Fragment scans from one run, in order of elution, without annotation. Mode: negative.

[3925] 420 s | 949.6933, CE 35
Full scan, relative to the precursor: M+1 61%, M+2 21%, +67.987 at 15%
#mz,INTENSITY
125.096,0.361
129.055,0.567
137.018,0.104
138.932,0.102
187.096,0.205
225.111,0.126
243.122,0.188
245.056,0.123
248.898,0.120
255.231,1.000
281.247,0.670
398.262,0.120
409.319,0.121
499.362,0.326
525.377,0.305
763.607,0.801
819.632,0.691
949.687,0.907

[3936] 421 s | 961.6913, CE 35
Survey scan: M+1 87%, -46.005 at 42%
#mz,INTENSITY
125.044,0.608
179.053,0.936
179.907,0.830
255.232,1.000
272.074,0.972
813.539,0.880

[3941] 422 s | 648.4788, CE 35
#mz,INTENSITY
112.985,0.527
180.100,0.318
226.044,0.264
288.747,0.247
322.064,0.234
480.295,1.000
521.922,0.245
526.156,0.276
551.467,0.283
612.391,0.432

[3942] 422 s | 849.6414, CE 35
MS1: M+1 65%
#mz,INTENSITY
94.116,0.019
102.985,0.019
117.082,0.031
140.133,0.032
144.082,0.029
281.247,0.214
443.060,0.046
491.098,0.044
532.774,0.040
547.067,0.042
585.398,0.102
655.897,0.043
849.641,1.000

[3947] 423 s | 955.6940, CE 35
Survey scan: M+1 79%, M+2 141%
#mz,INTENSITY
95.999,0.240
120.836,0.293
120.855,0.311
120.962,0.339
173.915,0.384
422.003,0.492
633.466,0.482
777.540,0.531
819.634,1.000
887.621,0.659
909.645,0.767

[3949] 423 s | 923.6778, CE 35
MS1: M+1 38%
#mz,INTENSITY
141.965,0.624
162.843,0.694
178.199,0.764
230.830,0.801
262.739,0.827
274.056,0.886
400.923,1.000
439.225,0.975
618.078,0.972
782.076,0.987

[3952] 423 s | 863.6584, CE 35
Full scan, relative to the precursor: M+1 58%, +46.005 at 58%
#mz,INTENSITY
105.141,0.048
143.077,0.052
165.184,0.061
168.884,0.056
179.985,0.068
281.247,0.605
282.250,0.090
332.977,0.076
374.115,0.074
599.409,0.106
795.621,0.118
863.657,1.000

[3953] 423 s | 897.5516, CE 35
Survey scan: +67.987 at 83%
#mz,INTENSITY
98.862,0.578
110.102,0.643
112.985,0.867
120.026,0.732
125.891,0.740
126.016,0.758
157.839,0.821
203.207,0.792
370.115,1.000
482.289,0.987
719.374,0.995

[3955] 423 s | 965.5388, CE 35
#mz,INTENSITY
113.015,0.490
210.855,0.774
237.972,0.754
338.097,1.000
460.881,0.775
509.500,0.889

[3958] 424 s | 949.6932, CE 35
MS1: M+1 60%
#mz,INTENSITY
125.096,0.206
129.055,0.300
181.122,0.186
199.133,0.088
207.101,0.088
225.112,0.212
243.122,0.232
255.232,0.542
281.247,0.596
432.261,0.089
499.359,0.166
525.374,0.167
555.387,0.138
555.877,0.088
737.513,0.079
763.607,0.601
819.631,1.000
949.683,0.629

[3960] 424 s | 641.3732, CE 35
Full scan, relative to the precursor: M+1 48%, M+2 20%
#mz,INTENSITY
87.049,0.156
114.987,0.133
119.953,0.134
139.824,0.135
164.944,0.129
247.017,0.140
274.228,0.162
377.946,0.149
463.271,0.219
464.276,0.228
465.065,0.156
465.272,0.540
502.267,0.147
507.321,0.593
597.368,1.000

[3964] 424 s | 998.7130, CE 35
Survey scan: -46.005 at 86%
#mz,INTENSITY
115.990,0.269
120.966,0.302
159.827,0.315
181.070,0.376
231.248,0.354
255.231,0.521
269.142,0.409
281.247,1.000
323.912,0.578
399.997,0.425
548.084,0.414
591.385,0.421
717.780,0.474
747.738,0.469

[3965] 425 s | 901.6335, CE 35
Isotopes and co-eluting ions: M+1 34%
#mz,INTENSITY
94.943,0.174
137.059,0.306
204.867,0.375
217.016,0.318
249.902,0.349
266.737,0.347
281.247,0.501
654.017,0.367
833.643,0.604
901.634,1.000

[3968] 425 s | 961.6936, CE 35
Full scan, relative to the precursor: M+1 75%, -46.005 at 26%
#mz,INTENSITY
96.959,0.368
114.043,0.578
143.128,0.542
184.037,0.540
281.246,1.000
507.941,0.671
524.858,0.884

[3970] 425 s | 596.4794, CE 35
#mz,INTENSITY
76.082,0.749
87.972,0.847
104.888,0.782
105.134,0.971
229.171,0.833
247.169,0.787
272.084,0.740
304.996,0.826
326.368,0.944
330.069,0.920
363.045,0.757
397.796,1.000
478.143,0.884

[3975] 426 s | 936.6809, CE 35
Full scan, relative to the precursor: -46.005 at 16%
#mz,INTENSITY
94.061,0.369
97.927,0.370
98.133,0.429
155.968,0.695
173.850,0.616
221.152,0.832
299.104,0.805
317.198,0.816
354.853,0.831
424.842,0.788
453.449,0.772
552.241,1.000
617.006,0.850
887.514,0.893

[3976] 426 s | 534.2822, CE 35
#mz,INTENSITY
118.838,0.511
132.081,0.724
142.190,0.668
147.181,0.615
251.160,0.627
392.185,0.651
480.296,0.656
498.307,1.000
503.055,0.601

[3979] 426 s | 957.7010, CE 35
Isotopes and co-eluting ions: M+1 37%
#mz,INTENSITY
99.964,0.269
105.137,0.277
105.142,0.278
164.005,0.325
223.078,0.396
229.216,0.373
281.247,0.901
654.287,0.417
678.917,0.553
712.022,0.406
957.696,1.000

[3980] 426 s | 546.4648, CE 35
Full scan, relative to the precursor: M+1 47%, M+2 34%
#mz,INTENSITY
108.039,0.174
182.026,0.175
186.982,0.194
342.297,0.171
352.053,0.188
364.390,0.178
388.800,0.175
469.152,0.212
482.295,0.700
500.308,1.000

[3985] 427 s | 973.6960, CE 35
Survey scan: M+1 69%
#mz,INTENSITY
107.923,0.143
127.039,0.361
171.006,0.174
205.155,0.194
209.808,0.226
276.322,0.232
281.247,1.000
402.313,0.214
454.142,0.261
506.227,0.260
706.497,0.256
795.560,0.520
812.342,0.264
973.695,0.698

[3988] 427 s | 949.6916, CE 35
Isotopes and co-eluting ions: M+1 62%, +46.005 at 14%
#mz,INTENSITY
125.096,0.282
129.055,0.241
181.122,0.170
187.096,0.117
225.112,0.208
243.122,0.200
255.231,0.625
266.233,0.067
281.247,0.338
282.250,0.068
499.362,0.192
525.385,0.080
555.388,0.173
581.402,0.178
721.559,0.090
763.606,0.552
819.632,1.000
949.683,0.824

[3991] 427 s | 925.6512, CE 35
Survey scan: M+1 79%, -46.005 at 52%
#mz,INTENSITY
96.959,0.807
153.082,0.669
203.865,0.721
255.232,1.000
281.248,0.885
311.083,0.720
353.271,0.810
415.124,0.751
538.251,0.748

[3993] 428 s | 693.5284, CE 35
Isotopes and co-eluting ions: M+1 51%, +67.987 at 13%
#mz,INTENSITY
99.008,1.000
629.520,0.118
647.336,0.021
647.530,0.214

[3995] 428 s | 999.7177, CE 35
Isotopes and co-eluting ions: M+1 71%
#mz,INTENSITY
100.997,0.079
255.232,0.445
281.247,0.196
295.227,0.175
312.778,0.170
332.244,0.147
368.294,0.172
394.442,0.167
476.111,0.174
585.234,0.155
606.913,0.161
835.849,0.195
863.661,0.264
931.648,0.197
999.706,1.000

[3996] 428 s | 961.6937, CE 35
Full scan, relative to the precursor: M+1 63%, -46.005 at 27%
#mz,INTENSITY
113.982,0.322
139.007,0.542
151.875,0.480
155.053,0.431
188.160,0.500
210.810,0.456
281.247,1.000
520.332,0.546
908.604,0.538
961.689,0.733

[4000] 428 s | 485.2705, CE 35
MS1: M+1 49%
#mz,INTENSITY
71.932,0.075
92.096,0.081
99.925,0.081
100.933,0.505
106.944,0.088
115.920,0.382
116.928,0.975
153.022,0.301
190.023,0.076
231.055,0.077
262.972,0.078
292.064,0.088
301.908,0.075
302.780,0.079
306.739,0.076
382.999,0.078
394.202,0.080
485.271,1.000

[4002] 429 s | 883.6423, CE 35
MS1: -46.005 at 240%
#mz,INTENSITY
149.902,0.441
192.816,0.618
228.828,0.499
254.112,0.488
255.231,0.589
339.108,0.633
445.499,0.519
447.141,0.591
527.828,0.573
678.138,0.609
690.028,0.751
705.494,0.874
719.466,0.614
819.581,1.000
824.913,0.697
843.937,0.779

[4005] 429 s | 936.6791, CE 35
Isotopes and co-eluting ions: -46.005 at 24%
#mz,INTENSITY
129.023,0.592
210.988,0.801
212.963,0.847
241.801,0.790
263.014,0.874
302.855,0.852
367.064,1.000
476.218,0.968
628.477,0.918

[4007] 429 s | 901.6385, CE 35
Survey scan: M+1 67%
#mz,INTENSITY
107.004,0.106
109.150,0.122
110.914,0.119
117.006,0.137
121.058,0.097
137.064,0.140
243.218,0.161
246.272,0.230
252.078,0.191
281.247,0.479
291.349,0.172
331.261,0.213
384.058,0.197
403.845,0.205
438.954,0.166
833.563,0.202
833.644,1.000
901.635,0.849

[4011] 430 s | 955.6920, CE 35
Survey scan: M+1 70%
#mz,INTENSITY
100.884,0.062
112.985,0.150
114.098,0.073
133.907,0.083
181.122,0.171
235.737,0.124
247.787,0.126
255.231,0.346
281.247,0.245
388.311,0.128
423.388,0.125
777.537,0.165
819.314,0.132
819.632,0.383
887.617,1.000
909.646,0.318

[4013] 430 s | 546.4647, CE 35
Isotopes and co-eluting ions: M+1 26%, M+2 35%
#mz,INTENSITY
108.074,0.186
189.882,0.201
258.758,0.212
349.923,0.179
355.051,0.202
357.389,0.182
433.921,0.240
482.294,0.418
486.758,0.196
500.305,1.000

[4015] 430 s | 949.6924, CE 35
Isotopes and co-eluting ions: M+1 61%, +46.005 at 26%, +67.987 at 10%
#mz,INTENSITY
125.096,0.164
129.055,0.146
181.122,0.133
187.096,0.151
202.942,0.117
225.112,0.115
243.123,0.142
255.231,0.614
281.247,0.421
327.073,0.151
337.126,0.112
338.271,0.142
394.208,0.122
457.993,0.118
499.360,0.120
763.606,0.392
819.630,1.000
949.686,0.765

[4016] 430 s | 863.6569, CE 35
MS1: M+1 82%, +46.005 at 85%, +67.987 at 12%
#mz,INTENSITY
109.017,0.029
129.104,0.033
159.952,0.030
174.842,0.037
200.769,0.038
281.247,0.346
292.971,0.038
599.413,0.055
785.855,0.055
863.656,1.000

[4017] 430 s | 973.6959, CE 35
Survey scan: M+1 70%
#mz,INTENSITY
112.150,0.110
113.117,0.134
115.131,0.127
117.087,0.116
119.138,0.111
127.039,0.261
138.118,0.144
181.079,0.163
197.116,0.234
281.247,0.642
354.254,0.208
453.745,0.205
666.406,0.214
777.552,0.222
795.560,0.267
843.632,1.000
909.646,0.259
973.687,0.271

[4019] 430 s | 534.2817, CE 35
#mz,INTENSITY
76.097,0.921
100.042,0.943
106.132,1.000
403.378,0.875
406.217,0.935
510.828,0.952

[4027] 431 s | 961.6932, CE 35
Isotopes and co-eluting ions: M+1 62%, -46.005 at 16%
#mz,INTENSITY
115.940,0.293
143.186,0.362
162.916,0.388
185.117,0.367
192.234,0.390
229.277,0.381
261.781,0.447
281.247,1.000
336.215,0.471
381.939,0.440
448.055,0.454
867.196,0.622

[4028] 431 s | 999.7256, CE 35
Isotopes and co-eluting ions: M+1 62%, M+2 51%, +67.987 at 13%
#mz,INTENSITY
107.894,0.162
121.138,0.186
142.930,0.240
255.231,0.594
281.247,0.442
318.372,0.269
873.238,0.334
999.711,1.000

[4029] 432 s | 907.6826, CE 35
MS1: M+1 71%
#mz,INTENSITY
115.076,0.739
125.096,1.000
145.086,0.657
171.835,0.531
236.968,0.730
255.232,0.716
281.248,0.866
282.150,0.611
292.957,0.674
445.542,0.938
519.008,0.696
535.590,0.705
594.073,0.671
624.573,0.668
633.978,0.830
636.628,0.680
657.055,0.993
907.688,0.909

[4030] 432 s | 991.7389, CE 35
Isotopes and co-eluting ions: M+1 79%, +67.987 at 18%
#mz,INTENSITY
132.886,0.419
149.162,0.470
192.160,0.510
225.047,0.567
232.947,0.561
256.029,0.592
280.869,0.509
281.246,1.000
285.268,0.544
303.091,0.542
368.785,0.648
670.429,0.645
778.985,0.613
831.834,0.613

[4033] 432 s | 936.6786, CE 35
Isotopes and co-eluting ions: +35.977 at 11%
#mz,INTENSITY
98.878,0.512
118.906,0.675
122.049,0.644
125.097,0.739
216.013,0.847
228.820,0.894
317.966,1.000
466.375,0.842
872.445,0.973

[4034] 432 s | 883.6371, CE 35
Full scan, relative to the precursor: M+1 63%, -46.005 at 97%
#mz,INTENSITY
99.887,0.414
127.913,0.588
144.900,0.531
147.012,0.565
159.988,0.579
189.874,0.609
206.852,0.745
212.108,0.681
233.901,0.690
496.851,0.715
505.124,0.760
550.871,0.755
587.481,1.000
627.482,0.770
731.967,0.769

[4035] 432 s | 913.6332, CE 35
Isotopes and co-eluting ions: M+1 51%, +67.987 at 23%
#mz,INTENSITY
120.898,0.074
181.122,0.200
225.112,0.198
243.122,0.132
255.231,0.162
264.839,0.107
281.247,0.494
384.803,0.116
439.994,0.137
581.401,0.159
648.991,0.117
682.789,0.114
708.080,0.132
754.672,0.131
794.396,0.122
845.647,0.737
913.636,1.000

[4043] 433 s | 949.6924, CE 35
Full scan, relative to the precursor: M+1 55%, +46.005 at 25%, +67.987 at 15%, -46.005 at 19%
#mz,INTENSITY
98.919,0.123
104.106,0.113
115.075,0.196
129.055,0.264
142.957,0.157
182.900,0.174
255.232,0.634
281.247,0.411
282.120,0.246
309.792,0.202
320.062,0.231
557.794,0.206
609.360,0.232
763.604,0.354
777.580,0.338
819.631,0.824
932.094,0.246
949.687,1.000

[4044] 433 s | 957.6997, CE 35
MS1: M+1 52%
#mz,INTENSITY
97.130,0.230
97.880,0.199
121.068,0.213
277.169,0.352
281.247,0.785
314.316,0.468
486.434,0.318
550.857,0.308
555.996,0.368
913.711,1.000
954.463,0.373
957.699,0.873

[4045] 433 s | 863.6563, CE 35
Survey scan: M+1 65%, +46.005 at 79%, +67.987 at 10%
#mz,INTENSITY
102.013,0.071
107.006,0.106
107.987,0.073
156.971,0.099
183.072,0.102
205.949,0.083
219.998,0.101
281.247,0.305
533.657,0.117
596.963,0.107
817.617,0.120
863.657,1.000

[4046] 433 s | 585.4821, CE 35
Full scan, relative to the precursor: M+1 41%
#mz,INTENSITY
139.006,1.000
172.878,0.416
192.201,0.323
436.927,0.359
510.445,0.303

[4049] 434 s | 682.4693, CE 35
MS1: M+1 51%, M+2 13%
#mz,INTENSITY
96.860,0.057
100.933,0.916
115.920,0.522
146.089,0.069
158.974,1.000
207.827,0.055
246.849,0.051
332.831,0.049
390.207,0.055

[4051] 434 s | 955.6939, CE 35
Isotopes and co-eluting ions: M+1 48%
#mz,INTENSITY
138.846,0.159
221.908,0.219
223.921,0.240
303.914,0.233
416.841,0.232
462.173,0.259
777.539,0.273
832.172,0.271
880.903,0.251
887.616,0.378
909.645,1.000
942.880,0.261

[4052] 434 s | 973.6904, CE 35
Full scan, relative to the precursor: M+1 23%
#mz,INTENSITY
117.157,0.291
135.978,0.380
174.890,0.386
221.996,0.455
258.960,0.468
281.246,1.000
309.360,0.386
427.794,0.441
549.886,0.442
552.778,0.583
596.222,0.553
795.562,0.678
843.629,0.911

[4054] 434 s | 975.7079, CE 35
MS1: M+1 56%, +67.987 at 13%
#mz,INTENSITY
117.076,0.118
125.096,0.241
164.917,0.192
174.887,0.202
255.232,0.417
281.247,1.000
354.828,0.197
552.488,0.254
627.079,0.248
789.617,0.305
845.641,0.596
975.711,0.499

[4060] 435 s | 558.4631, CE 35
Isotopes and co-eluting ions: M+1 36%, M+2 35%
#mz,INTENSITY
214.062,0.948
259.902,0.937
341.760,0.933
558.460,1.000

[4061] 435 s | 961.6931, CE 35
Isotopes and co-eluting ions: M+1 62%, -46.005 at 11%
#mz,INTENSITY
125.126,0.602
157.058,0.757
170.206,0.654
175.004,0.737
221.770,0.714
228.951,0.760
257.775,0.764
264.757,0.899
281.247,1.000
283.896,0.830
590.978,0.946

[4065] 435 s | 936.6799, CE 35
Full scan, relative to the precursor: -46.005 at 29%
#mz,INTENSITY
98.002,0.516
208.931,0.978
332.193,0.885
398.818,0.830
410.066,0.838
452.875,0.820
512.711,0.929
524.148,0.983
702.289,0.921
884.238,1.000

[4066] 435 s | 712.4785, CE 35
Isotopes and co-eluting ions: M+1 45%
#mz,INTENSITY
100.934,1.000
115.920,0.376
116.882,0.310
121.119,0.302
158.976,0.982
270.050,0.310
333.363,0.363
422.920,0.340

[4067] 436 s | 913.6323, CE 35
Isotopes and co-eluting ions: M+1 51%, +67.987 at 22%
#mz,INTENSITY
181.122,0.200
208.138,0.190
252.820,0.186
281.247,0.533
327.366,0.196
334.783,0.186
351.729,0.163
353.907,0.194
365.710,0.171
406.484,0.189
450.740,0.195
462.088,0.173
524.570,0.199
658.067,0.194
777.545,0.339
845.646,0.562
867.599,0.722
913.637,1.000

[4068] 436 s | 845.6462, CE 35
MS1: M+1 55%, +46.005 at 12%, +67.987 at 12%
#mz,INTENSITY
100.933,0.035
125.096,0.039
163.111,0.106
181.122,0.357
199.132,0.047
207.101,0.073
225.112,0.222
243.122,0.081
255.232,0.038
281.247,0.679
299.148,0.038
317.159,0.063
500.136,0.032
581.403,0.363
614.172,0.031
698.852,0.031
785.616,0.034
845.646,1.000

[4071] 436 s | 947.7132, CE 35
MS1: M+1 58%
#mz,INTENSITY
98.978,0.242
115.076,0.501
121.086,0.282
123.969,0.312
124.971,0.381
150.822,0.422
172.915,0.374
255.231,1.000
281.248,0.866
536.016,0.461
777.581,0.734
819.632,0.787

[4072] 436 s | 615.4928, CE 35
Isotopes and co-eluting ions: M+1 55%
#mz,INTENSITY
136.035,0.840
222.749,0.860
249.932,0.963
313.172,0.866
321.082,1.000
352.414,0.885
481.197,0.931

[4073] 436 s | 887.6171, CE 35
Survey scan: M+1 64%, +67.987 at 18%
#mz,INTENSITY
104.006,0.209
110.055,0.194
117.983,0.216
144.110,0.244
146.068,0.293
214.234,0.344
226.046,0.283
281.247,0.481
384.922,0.395
484.894,0.333
591.331,0.349
723.131,0.421
725.671,0.301
759.448,0.330
819.632,1.000
887.620,0.575

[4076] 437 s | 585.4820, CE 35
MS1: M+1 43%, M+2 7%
#mz,INTENSITY
110.999,0.437
139.006,1.000
229.025,0.448
304.949,0.544
345.754,0.471
447.344,0.474
506.674,0.528
575.195,0.508

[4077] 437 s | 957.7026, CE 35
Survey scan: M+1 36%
#mz,INTENSITY
173.808,0.526
255.231,1.000
281.247,0.650
393.179,0.646
457.496,0.625
491.301,0.673
656.544,0.871
957.690,0.837

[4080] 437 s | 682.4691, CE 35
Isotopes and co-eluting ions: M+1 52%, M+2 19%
#mz,INTENSITY
100.933,0.682
115.920,0.395
115.990,0.038
158.974,1.000
168.975,0.031
311.303,0.037
352.094,0.033
408.704,0.037
647.467,0.034

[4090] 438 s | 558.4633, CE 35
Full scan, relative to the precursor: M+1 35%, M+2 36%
#mz,INTENSITY
136.012,0.819
159.878,0.821
205.980,1.000
329.141,0.879
475.979,0.971

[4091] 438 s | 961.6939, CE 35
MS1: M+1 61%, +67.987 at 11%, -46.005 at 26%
#mz,INTENSITY
101.121,0.368
119.082,0.487
124.133,0.558
133.919,0.588
206.834,0.660
245.969,0.788
371.095,0.791
425.059,0.883
548.159,0.860
567.409,1.000

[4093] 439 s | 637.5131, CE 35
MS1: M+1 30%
#mz,INTENSITY
84.008,0.273
112.985,1.000
201.966,0.136
212.753,0.130
457.394,0.159
460.267,0.146
469.365,0.160
483.038,0.182
505.320,0.253
520.205,0.126
543.688,0.168
552.497,0.404
591.475,0.165

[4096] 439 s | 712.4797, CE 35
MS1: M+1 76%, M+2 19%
#mz,INTENSITY
91.041,0.069
100.934,0.765
104.930,0.071
115.921,0.492
155.047,0.087
158.976,1.000
351.177,0.078
404.296,0.082
434.028,0.076
477.309,0.084
528.076,0.092
602.339,0.097
643.414,0.082
682.734,0.084

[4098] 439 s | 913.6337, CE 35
#mz,INTENSITY
109.960,0.159
145.813,0.197
147.952,0.200
149.990,0.199
159.806,0.226
209.269,0.228
216.119,0.212
268.968,0.253
281.247,0.392
353.394,0.316
366.095,0.273
618.294,0.282
773.151,0.294
777.541,0.297
845.644,0.507
867.599,1.000

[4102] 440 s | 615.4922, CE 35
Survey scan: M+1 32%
#mz,INTENSITY
76.890,0.809
120.976,0.844
144.851,0.857
378.909,1.000
381.325,0.972

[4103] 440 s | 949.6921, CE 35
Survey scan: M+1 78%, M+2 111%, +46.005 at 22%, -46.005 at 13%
#mz,INTENSITY
115.075,0.447
178.785,0.312
190.160,0.298
245.774,0.289
255.231,1.000
276.961,0.324
281.247,0.900
324.097,0.285
329.690,0.293
419.675,0.319
596.687,0.309
622.540,0.330
721.554,0.505
770.744,0.334
777.958,0.328
838.008,0.463
883.675,0.332
949.690,0.627

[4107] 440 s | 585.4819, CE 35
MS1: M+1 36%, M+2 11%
#mz,INTENSITY
80.094,0.274
139.006,1.000
151.972,0.255
165.070,0.240
169.029,0.280
173.926,0.270
175.139,0.280
190.149,0.249
210.221,0.272
392.987,0.288

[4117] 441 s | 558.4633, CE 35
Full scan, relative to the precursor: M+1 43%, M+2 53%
#mz,INTENSITY
78.884,0.673
112.133,0.871
133.003,0.656
239.882,0.936
304.960,0.776
393.415,0.763
397.808,0.756
417.169,1.000
444.101,0.728
478.083,0.709
529.497,0.816

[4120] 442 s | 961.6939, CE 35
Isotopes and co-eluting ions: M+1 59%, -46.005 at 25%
#mz,INTENSITY
96.878,0.386
102.045,0.422
105.915,0.369
119.070,0.474
132.121,0.603
157.138,0.444
255.231,1.000
275.294,0.651
278.044,0.643
572.628,0.672
610.152,0.581
827.486,0.736

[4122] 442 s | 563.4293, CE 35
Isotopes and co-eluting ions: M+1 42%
#mz,INTENSITY
76.956,0.035
100.933,0.043
111.977,0.032
121.997,0.030
142.090,0.038
164.084,0.041
192.078,0.041
249.148,0.049
293.138,0.056
444.800,0.036
563.430,1.000

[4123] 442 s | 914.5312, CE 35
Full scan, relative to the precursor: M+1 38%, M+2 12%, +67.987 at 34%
#mz,INTENSITY
112.985,1.000
126.897,0.076
158.830,0.084
180.971,0.146
244.070,0.126
288.126,0.110
342.963,0.120
371.268,0.120
413.887,0.109
709.812,0.112
868.595,0.132

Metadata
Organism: Homo sapiens
Mass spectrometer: Obitrap ID-X Tribrid
This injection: method: HILIC, negative ESI, metabolomics; clinical group: deceased body donor; material: tibial bone; decomposition stage: Fresh; time: 2-10 days (fresh, pre-placement)
Project: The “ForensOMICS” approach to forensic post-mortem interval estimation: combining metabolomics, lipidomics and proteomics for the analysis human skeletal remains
